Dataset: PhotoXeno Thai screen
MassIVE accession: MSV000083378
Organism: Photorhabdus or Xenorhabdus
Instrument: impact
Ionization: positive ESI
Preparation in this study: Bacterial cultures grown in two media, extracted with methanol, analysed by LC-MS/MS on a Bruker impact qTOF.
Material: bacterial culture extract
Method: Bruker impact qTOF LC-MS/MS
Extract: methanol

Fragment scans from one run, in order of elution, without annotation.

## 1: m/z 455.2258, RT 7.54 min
peak_mz	102.0663	110.0590	110.0761	113.0958	124.0806	126.1007	133.0852	141.0903	156.0647	157.0646	182.0604	242.1392	243.1425	299.1587	317.1285	318.0635	348.7120	443.2771
RelativeIntensity	20	27	11	15	12	16	18	24	46	32	12	100	22	13	12	21	14	27

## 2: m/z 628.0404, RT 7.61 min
peak_mz	102.0661	117.0898	124.0799	133.0852	134.0876	144.0762	146.0932	155.0980	166.0898	168.1062	177.1124	188.1038	190.1196	199.1250	210.1162	221.1380	243.1511	265.1659
RelativeIntensity	41	11	64	100	8	16	40	33	18	18	62	18	14	22	10	32	10	12

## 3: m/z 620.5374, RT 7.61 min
peak_mz	102.0661	117.0902	124.0796	133.0853	144.0765	146.0930	155.0988	166.0900	168.1068	177.1123	188.1028	190.1198	199.1255	210.1156	221.1388	232.1292	243.1514	265.1654
RelativeIntensity	49	8	58	100	14	37	33	16	24	59	13	10	19	10	29	8	13	14

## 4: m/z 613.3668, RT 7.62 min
peak_mz	102.0663	124.0798	133.0851	144.0765	146.0930	155.0985	166.0897	168.1070	177.1123	188.1031	190.1194	199.1256	210.1168	221.1386	232.1288	243.1515	254.1429	265.1636
RelativeIntensity	46	63	100	20	37	34	19	22	64	16	14	19	8	30	10	10	8	11

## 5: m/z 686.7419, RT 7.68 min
peak_mz	102.0660	117.0896	124.0798	133.0854	144.0767	146.0932	155.0984	166.0901	168.1070	177.1122	188.1028	190.1201	199.1247	210.1167	221.1385	232.1301	243.1516	265.1652
RelativeIntensity	34	15	42	100	19	32	24	22	22	60	12	13	17	9	28	11	10	13

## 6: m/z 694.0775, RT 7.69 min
peak_mz	102.0661	117.0901	124.0799	131.0704	133.0851	144.0761	146.0937	155.0983	166.0900	168.1066	177.1124	188.1030	205.0428	210.1160	221.1383	232.1286	251.0498	385.2064
RelativeIntensity	64	13	73	8	100	29	29	16	18	13	35	18	6	10	12	12	7	6

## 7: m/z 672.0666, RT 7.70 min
peak_mz	102.0663	117.0905	124.0799	131.0690	133.0853	144.0762	146.0933	155.0984	166.0899	168.1067	177.1125	188.1031	191.7675	199.1249	210.1159	221.1387	232.1307	235.7923
RelativeIntensity	56	15	54	12	100	26	36	21	23	14	37	23	5	7	14	5	8	5

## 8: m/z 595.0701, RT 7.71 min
peak_mz	102.0663	117.0896	124.0797	131.0695	133.0854	134.0881	144.0763	146.0932	155.0983	166.0898	168.1076	177.1121	188.1040	210.1168	221.1389
RelativeIntensity	74	9	62	6	100	7	14	25	16	14	8	32	8	4	8

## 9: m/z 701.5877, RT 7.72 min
peak_mz	102.0662	124.0795	131.0690	133.0851	144.0763	146.0933	149.0847	155.0985	166.0896	168.1071	177.1120	188.1031	199.1249	210.1190	221.1384	320.2567	342.2620	403.2829
RelativeIntensity	42	74	9	100	26	32	5	15	21	13	46	13	6	9	14	8	6	6

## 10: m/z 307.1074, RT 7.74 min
peak_mz	105.0687	112.0207	116.0156	118.0648	119.0847	128.0611	129.0688	130.0645	131.0721	144.0105	144.0796	146.0959	161.0421	162.0220	170.0965	176.0526	204.0835	307.1111
RelativeIntensity	5	12	100	5	13	8	9	13	17	18	5	10	6	21	6	5	13	8

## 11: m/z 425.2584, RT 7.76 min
peak_mz	117.0710	129.0695	215.1039	232.1349	250.1452	277.2139	278.2152	289.1830	302.2442	303.2320	320.2560	321.2595	336.2505	363.2585	364.2472	407.2490	408.2344	425.2635
RelativeIntensity	10	11	14	19	10	71	11	20	44	22	100	23	12	20	8	10	33	28

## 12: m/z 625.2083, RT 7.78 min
peak_mz	102.0661	111.0724	117.0897	124.0797	131.0699	133.0852	144.0771	146.0935	155.0993	166.0901	168.1075	177.1117	188.1037	190.1206	199.1264	210.1163	221.1394	232.1304
RelativeIntensity	94	5	14	78	7	100	19	43	18	14	12	42	12	7	7	9	9	6

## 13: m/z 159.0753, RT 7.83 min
peak_mz	103.0518	105.0683	115.0533	116.0612	117.0686	118.0729	127.0530	128.0608	129.0675	131.0472	131.0845	141.0689	143.0845	144.0565	144.0807	145.0610	155.0613	159.0785
RelativeIntensity	7	9	100	27	50	8	6	48	16	11	21	21	8	46	6	5	7	7

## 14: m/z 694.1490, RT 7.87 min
peak_mz	102.0664	117.0898	124.0799	133.0852	144.0759	146.0929	155.0987	166.0900	168.1069	177.1121	185.1651	188.1037	190.1201	199.1252	210.1164	221.1391	243.1511	694.1537
RelativeIntensity	37	15	45	100	22	40	33	24	28	54	16	16	17	17	14	27	17	22

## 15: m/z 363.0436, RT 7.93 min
peak_mz	106.0628	134.0456	152.9453	197.0426	199.0551	212.0470	268.0383	269.0410	286.0466	294.9912	301.0692	302.0739	305.9823	312.9984	323.9960	339.0182	342.2646	357.0300
RelativeIntensity	14	21	18	24	25	19	20	22	16	35	100	40	23	17	15	38	19	24

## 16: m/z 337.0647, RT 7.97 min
peak_mz	101.9478	106.0640	107.0672	114.0887	118.0629	134.9564	142.0843	146.0574	171.0772	179.9631	185.1661	277.1177	291.1436	295.0602	301.0698	311.1789	320.1772	329.1855
RelativeIntensity	8	100	14	7	8	16	6	7	5	9	6	6	10	10	12	6	13	13

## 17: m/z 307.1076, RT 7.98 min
peak_mz	105.0686	112.0208	116.0152	117.0169	117.0686	118.0640	119.0850	128.0617	129.0688	130.0655	131.0721	135.0906	144.0105	146.0971	162.0224	176.0520	204.0836	307.1119
RelativeIntensity	12	28	100	9	7	9	14	9	7	15	18	11	28	11	27	8	15	9

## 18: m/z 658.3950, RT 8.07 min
peak_mz	102.0661	113.0594	117.0900	124.0797	131.0689	133.0851	134.0884	144.0765	146.0930	155.0982	166.0903	168.1071	177.1120	188.1035	199.1246	210.1159	221.1382	232.1282
RelativeIntensity	65	5	13	68	9	100	5	20	33	16	17	12	36	11	8	8	11	6

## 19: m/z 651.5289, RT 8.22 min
peak_mz	102.0664	117.0899	124.0798	133.0852	144.0762	146.0931	155.0983	166.0903	168.1066	177.1119	188.1037	190.1200	199.1255	210.1157	221.1387	243.1513	265.1646	325.1815
RelativeIntensity	50	15	50	100	14	39	29	12	21	61	13	13	19	8	26	12	13	11

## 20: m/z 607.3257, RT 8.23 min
peak_mz	99.0789	102.0661	111.0717	117.0903	124.0795	133.0849	134.0889	144.0764	146.0931	155.0988	166.0901	168.1066	177.1119	188.1035	199.1252	221.1382	285.1884	315.1601
RelativeIntensity	6	61	5	9	64	100	6	16	25	11	14	8	32	8	5	9	10	13

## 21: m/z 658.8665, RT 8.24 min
peak_mz	102.0664	117.0904	124.0798	133.0851	144.0763	146.0932	155.0982	166.0906	168.1064	175.0966	177.1121	188.1032	190.1194	199.1247	210.1168	221.1391	243.1503	265.1648
RelativeIntensity	52	20	66	100	19	44	32	16	30	9	68	15	13	26	10	27	11	17

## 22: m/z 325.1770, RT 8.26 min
peak_mz	103.0528	115.0530	117.0689	120.0798	121.0830	131.0478	131.0854	166.0869	325.1811
RelativeIntensity	7	7	53	100	8	4	4	17	70

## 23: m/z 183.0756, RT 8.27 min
peak_mz	105.0437	115.0531	116.0582	127.0533	128.0616	129.0683	141.0691	152.0618	153.0687	154.0765	155.0596	155.0847	156.0882	157.0635	164.0623	165.0697	166.0746	181.0647
RelativeIntensity	9	81	10	27	100	60	13	27	73	37	49	91	12	11	10	74	9	18

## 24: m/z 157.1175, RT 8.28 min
peak_mz	95.0473	101.0378	103.0523	115.0532	116.0582	126.0451	127.0526	128.0614	129.0450	129.0679	141.0700	145.0647	146.0938	152.0610	153.0690	154.0760	155.0598	155.0832
RelativeIntensity	6	11	8	84	17	28	45	100	10	54	6	15	6	34	86	32	66	35

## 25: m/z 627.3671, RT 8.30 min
peak_mz	102.0663	124.0800	133.0853	144.0758	146.0926	177.1119	325.1808	326.1840
RelativeIntensity	19	14	21	4	6	8	100	15

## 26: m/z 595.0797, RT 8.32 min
peak_mz	99.0786	102.0661	111.0716	115.0739	117.0899	124.0796	131.0692	133.0850	134.0882	144.0757	146.0928	155.0986	166.0904	168.1062	177.1120	188.1034	210.1156	221.1384
RelativeIntensity	10	73	5	5	12	62	8	100	7	23	30	13	13	12	34	10	6	8

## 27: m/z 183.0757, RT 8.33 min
peak_mz	105.0432	115.0530	116.0573	127.0531	128.0612	129.0686	139.0534	141.0691	152.0615	153.0694	154.0763	155.0604	155.0848	156.0879	164.0620	165.0698	166.0729	181.0643
RelativeIntensity	7	100	10	32	93	57	16	17	43	96	42	39	87	13	9	90	12	20

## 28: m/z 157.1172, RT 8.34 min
peak_mz	102.0445	105.0429	115.0530	116.0589	126.0462	127.0532	128.0611	129.0680	130.0717	139.0542	145.0644	151.0537	152.0615	153.0692	154.0760	155.0600	155.0848
RelativeIntensity	8	7	75	6	8	46	100	47	4	5	5	6	31	59	26	48	39

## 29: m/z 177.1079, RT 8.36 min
peak_mz	97.9915	101.0019	115.0531	116.0612	117.0687	118.0391	118.0708	127.0549	128.0611	129.0696	130.0684	150.0452	152.0609	153.0684	154.0769	155.0595	155.0859	165.0708
RelativeIntensity	7	14	100	7	77	5	12	18	66	17	8	8	41	46	25	30	46	34

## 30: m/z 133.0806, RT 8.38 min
peak_mz	102.0452	103.0522	105.0685	115.0524	116.0611	117.0644	126.0470	127.0536	128.0604	129.0666	131.0851
RelativeIntensity	14	12	24	17	14	6	13	34	100	36	23

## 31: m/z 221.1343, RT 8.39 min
peak_mz	95.0836	115.0528	117.0689	128.0614	129.0687	141.0692	142.0718	143.0841	153.0698	154.0770	155.0851	165.0700	166.0774	167.0851	169.1017	181.1013	182.1054	195.1176
RelativeIntensity	18	35	14	27	50	73	14	11	13	11	32	50	32	41	13	100	20	28

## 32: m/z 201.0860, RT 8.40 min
peak_mz	115.0532	116.0591	117.0689	127.0536	128.0612	129.0686	141.0692	142.0757	143.0848	144.0883	152.0616	153.0693	154.0763	155.0598	155.0851	156.0885	165.0700	183.0802
RelativeIntensity	77	12	34	13	100	51	23	4	49	5	10	39	23	23	83	11	21	11

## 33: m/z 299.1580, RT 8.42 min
peak_mz	95.0847	115.0521	117.0694	118.0693	141.0692	150.9846	153.0705	154.0773	155.0863	168.9962	183.0821	212.0460	242.2489	268.0353	285.1377	286.0460	297.1870	299.1584
RelativeIntensity	25	25	18	17	21	16	24	15	23	20	17	18	46	23	14	29	53	100

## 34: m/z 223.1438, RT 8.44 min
peak_mz	115.0528	117.0687	128.0608	129.0686	141.0695	143.0845	153.0691	155.0846	165.0705	166.0786	167.0851	168.0905	179.0835	180.0921	181.1011	182.1046	195.1164	196.1198
RelativeIntensity	26	15	12	25	100	9	11	37	48	32	53	14	11	11	86	13	27	9

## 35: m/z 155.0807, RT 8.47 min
peak_mz	95.0467	105.0689	112.9530	115.0536	116.0607	116.9682	117.0691	119.0582	123.0908	126.0445	127.0531	128.0613	129.0688	130.0712	151.0543	152.0607	153.0704	155.0846
RelativeIntensity	13	15	11	100	18	15	17	13	8	24	30	92	39	12	10	26	50	86

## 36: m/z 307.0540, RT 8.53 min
peak_mz	106.0638	118.0644	135.0911	136.0939	136.9733	154.1580	199.1814	203.1555	209.1172	227.1756	248.1751
RelativeIntensity	21	26	100	6	5	6	15	10	4	8	14

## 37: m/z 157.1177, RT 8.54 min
peak_mz	100.9422	102.0184	102.0443	102.0568	103.0540	113.0190	115.0553	116.9670	117.9852	126.0446	127.0558	128.0618	129.0707	145.0436	152.0622	153.9576	155.0615	155.1163
RelativeIntensity	10	9	12	14	16	10	28	8	11	15	14	100	39	9	12	11	15	13

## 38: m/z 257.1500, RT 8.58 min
peak_mz	111.0428	115.0535	117.0690	118.0728	127.0752	128.0614	129.0693	131.0835	152.0619	153.0694	155.0617	155.0851	157.0642	171.0815	226.0861	227.0908	254.0810	255.0851
RelativeIntensity	24	32	63	10	6	12	11	5	5	5	6	5	11	5	25	5	100	16

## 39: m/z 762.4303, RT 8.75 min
peak_mz	99.0792	102.0664	117.0902	124.0798	133.0859	134.0903	144.0779	146.0930	155.0973	157.1225	177.1125	188.1064	190.1207	210.1181	273.1553	706.2001	733.0145	759.2677
RelativeIntensity	17	71	33	48	100	14	17	21	12	15	47	12	14	11	11	12	12	12

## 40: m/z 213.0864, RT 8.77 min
peak_mz	103.0528	104.0603	107.0480	108.0511	109.0272	115.0530	121.0279	128.0609	135.0435	141.0693	151.0542	152.0614	153.0647	165.0700	166.0773	167.0855	176.0619	177.0699
RelativeIntensity	24	8	100	7	8	8	8	13	42	9	9	57	8	60	19	21	16	15

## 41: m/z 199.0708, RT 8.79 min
peak_mz	98.0582	115.0562	127.0536	128.0603	151.0536	152.0616	153.0700	154.0745	155.0588	165.0690	166.0758	167.0861	176.0618	177.0699	181.0649	195.0797	197.0612	197.1295
RelativeIntensity	16	11	8	22	11	100	14	14	9	30	12	11	13	12	20	12	9	8

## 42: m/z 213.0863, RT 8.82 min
peak_mz	103.0528	104.0600	107.0480	108.0511	115.0529	128.0613	129.0684	135.0435	141.0686	151.0534	152.0614	153.0661	165.0699	166.0774	167.0852	176.0618	177.0692	213.0900
RelativeIntensity	26	7	100	7	9	12	7	40	10	9	51	7	55	16	22	12	12	11

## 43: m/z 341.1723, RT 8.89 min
peak_mz	136.0191	160.0220	193.0861	204.0822	227.0347	237.0539	241.0508	266.0645	269.0424	272.0315	283.0551	284.0726	287.0550	301.0693	315.0508	327.0870	330.0746	341.1753
RelativeIntensity	17	13	19	24	30	18	20	46	35	25	27	41	71	37	61	29	50	100

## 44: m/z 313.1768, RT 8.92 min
peak_mz	100.1113	106.0630	118.0642	129.0364	135.0914	199.1801	213.0542	224.0480	253.0502	254.0593	257.0459	271.0599	281.0438	282.0543	285.0422	295.1337	300.0644	313.1813
RelativeIntensity	28	26	45	16	100	14	14	17	12	29	16	38	21	29	24	21	39	83

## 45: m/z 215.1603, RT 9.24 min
peak_mz	98.0595	103.0527	107.0482	115.0538	127.0597	135.0436	138.1298	143.0473	150.0490	151.0525	152.0617	153.0631	158.1920	165.0707	166.0771	167.0869	177.0688	195.0789
RelativeIntensity	13	14	100	25	11	54	12	11	12	14	70	19	12	51	19	31	25	13

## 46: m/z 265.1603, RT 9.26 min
peak_mz	103.0527	107.0480	121.0283	123.0439	129.0689	135.0436	152.0617	165.0697	166.0769	167.0858	177.0706	195.0799	213.0913	214.0972
RelativeIntensity	8	64	7	7	4	72	17	16	7	33	11	15	100	5

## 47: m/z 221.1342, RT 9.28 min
peak_mz	95.0476	103.9227	104.9989	115.0526	118.9469	119.0483	121.0658	126.9653	130.0762	132.9361	132.9896	134.9554	136.0399	153.0468	170.9525	184.2051	191.0832	192.0942
RelativeIntensity	10	55	13	14	100	11	10	9	18	10	12	28	11	15	10	12	12	18

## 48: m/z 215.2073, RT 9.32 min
peak_mz	101.0020	107.0475	115.0565	117.0687	118.0839	120.9782	128.0614	135.0470	141.0625	153.0482	154.0723	158.1902	165.0704	167.0579	172.2048	182.0847	187.1216	191.0858
RelativeIntensity	75	76	63	64	54	61	71	61	58	71	56	80	63	59	73	59	56	100

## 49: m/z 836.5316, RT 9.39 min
peak_mz	102.0661	117.0902	124.0793	131.0693	133.0853	146.0938	166.0891	168.1064	177.1133	188.1032	213.1599	217.1557	243.1349	314.2074	338.2067	356.2175	357.2214	455.2853
RelativeIntensity	29	22	38	16	100	23	19	13	36	16	13	19	18	16	23	61	14	37

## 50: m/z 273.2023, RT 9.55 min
peak_mz	95.0850	105.0330	105.0694	106.0365	106.0637	109.1001	110.1090	118.9976	131.0852	136.9299	141.1482	151.0013	151.1495	167.0752	171.0101	180.0810	194.9882	198.1146
RelativeIntensity	40	100	36	15	27	46	15	17	16	49	15	24	22	14	13	22	17	15

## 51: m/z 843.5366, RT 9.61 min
peak_mz	102.0659	117.0897	124.0799	133.0853	146.0950	166.0892	177.1125	217.1547	221.1378	243.1337	328.2257	338.2069	356.2170	455.2849	456.2905	469.3043	617.3621	843.5458
RelativeIntensity	27	43	22	79	19	18	29	44	25	25	23	17	100	68	17	60	16	17

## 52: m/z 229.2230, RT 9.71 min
peak_mz	125.0696	172.2057	173.2094
RelativeIntensity	6	100	12

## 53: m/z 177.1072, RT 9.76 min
peak_mz	100.0744	101.0019	102.9964	103.0587	105.0924	115.0508	116.0563	117.0693	124.0078	127.0515	128.0611	129.0667	133.0511	137.1109	143.0743	151.0848	152.0690	160.9438
RelativeIntensity	15	63	12	13	24	18	18	49	13	14	100	24	16	14	19	12	13	15

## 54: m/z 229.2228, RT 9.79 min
peak_mz	125.0687	172.2059	173.2086
RelativeIntensity	4	100	15

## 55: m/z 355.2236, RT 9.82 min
peak_mz	131.0829	136.9265	173.0141	175.1276	183.1930	187.1088	192.9602	197.1264	207.0043	212.9030	225.2242	228.9394	254.1865	282.2787	283.2818	284.2903	352.1734	355.2282
RelativeIntensity	7	12	8	6	7	6	8	7	8	8	6	10	8	8	7	8	7	100

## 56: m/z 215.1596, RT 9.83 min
peak_mz	96.0446	98.0590	101.0369	103.0511	105.0687	115.0533	116.0575	117.0680	118.0738	119.0576	128.0616	129.0692	131.0847	132.0917	141.0695	142.0776	143.0833	156.0902
RelativeIntensity	27	43	17	25	66	100	19	77	16	17	71	41	26	28	61	21	62	22

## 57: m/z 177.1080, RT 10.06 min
peak_mz	95.0842	97.9909	101.0023	103.0527	115.0537	116.0479	117.0704	118.0698	124.0522	126.9669	127.0515	128.0610	129.0678	135.1181	135.9376	146.0697	146.9311	149.0791
RelativeIntensity	16	22	37	13	39	12	47	21	16	27	24	100	34	15	13	16	13	14

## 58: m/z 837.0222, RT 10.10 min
peak_mz	117.0901	124.0803	133.0853	146.0935	155.0989	177.1128	213.1595	217.1551	243.1336	328.2224	338.2067	356.2175	357.2210	431.2856	455.2861	456.2897	618.3494	830.4997
RelativeIntensity	13	21	41	16	11	21	13	30	18	12	19	100	18	16	92	25	30	11

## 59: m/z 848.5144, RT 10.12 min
peak_mz	99.0797	102.0664	115.0743	117.0898	124.0795	133.0853	144.0763	146.0946	155.0978	166.0899	168.1058	177.1124	190.1198	199.1245	221.1400	243.1340	356.2196	455.2866
RelativeIntensity	20	36	12	32	62	100	19	23	11	10	12	39	12	10	10	13	27	23

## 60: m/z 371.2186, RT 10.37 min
peak_mz	101.0589	111.0409	111.1194	119.9791	120.9956	129.0555	129.1018	143.1153	171.1133	185.1637	233.0495	283.1687	294.1965	309.1420	343.1318	349.2784	369.2064	371.2215
RelativeIntensity	3	4	4	4	4	3	4	4	9	4	4	3	3	4	3	4	6	100

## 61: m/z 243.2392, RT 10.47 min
peak_mz	98.0608	98.9826	103.0515	105.0687	112.0485	116.0587	117.0695	120.0796	126.0776	129.0715	130.0391	135.0922	141.0723	142.9975	154.0712	186.2223	240.1045	243.2430
RelativeIntensity	10	27	13	21	10	12	8	57	9	16	9	16	13	10	19	46	14	100

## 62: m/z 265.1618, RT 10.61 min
peak_mz	115.0536	117.0692	121.0646	141.0692	149.0591	152.0625	165.0696	166.0777	167.0859	177.0696	178.0785	194.0731	195.0794	209.0956	211.0744	212.0834	213.0892	227.1068
RelativeIntensity	17	36	42	15	39	22	59	21	35	31	17	31	18	18	21	83	18	100

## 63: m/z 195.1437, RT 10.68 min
peak_mz	98.0584	99.0637	100.0751	107.0495	118.0698	121.1035	124.1102	125.0675	133.9594	135.0440	149.1065	154.0725	154.1389	160.0804	164.1064	166.0798	167.0855	193.0831
RelativeIntensity	100	16	28	35	22	23	33	23	18	21	25	83	15	23	38	14	19	17

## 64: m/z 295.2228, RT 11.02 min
peak_mz	95.0473	95.0835	98.0601	139.0430	148.1219	154.0596	155.0119	169.1208	182.1533	210.1240	211.1341	223.1285	224.1377	225.1475	237.1474	239.1628	253.1793	295.2267
RelativeIntensity	6	20	4	5	4	4	4	4	5	5	8	7	5	9	5	7	9	100

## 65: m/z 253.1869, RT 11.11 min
peak_mz	99.0855	103.0533	107.0517	115.0537	117.0588	134.9564	135.0433	152.0601	165.0748	166.0792	168.9941	178.0788	179.0962	195.0816	195.8601	213.0913	222.1265	227.1623
RelativeIntensity	29	38	44	31	17	26	38	31	20	23	20	20	19	20	19	100	29	20

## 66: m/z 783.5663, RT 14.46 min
peak_mz	99.0793	102.0663	108.0850	115.0746	117.0900	124.0803	133.0854	144.0765	166.0902	177.1115	188.1036	210.1161	232.1297	301.1415	393.2970	394.3013	413.2658	414.2689
RelativeIntensity	10	6	6	5	15	5	20	11	9	7	10	5	6	5	100	22	53	17
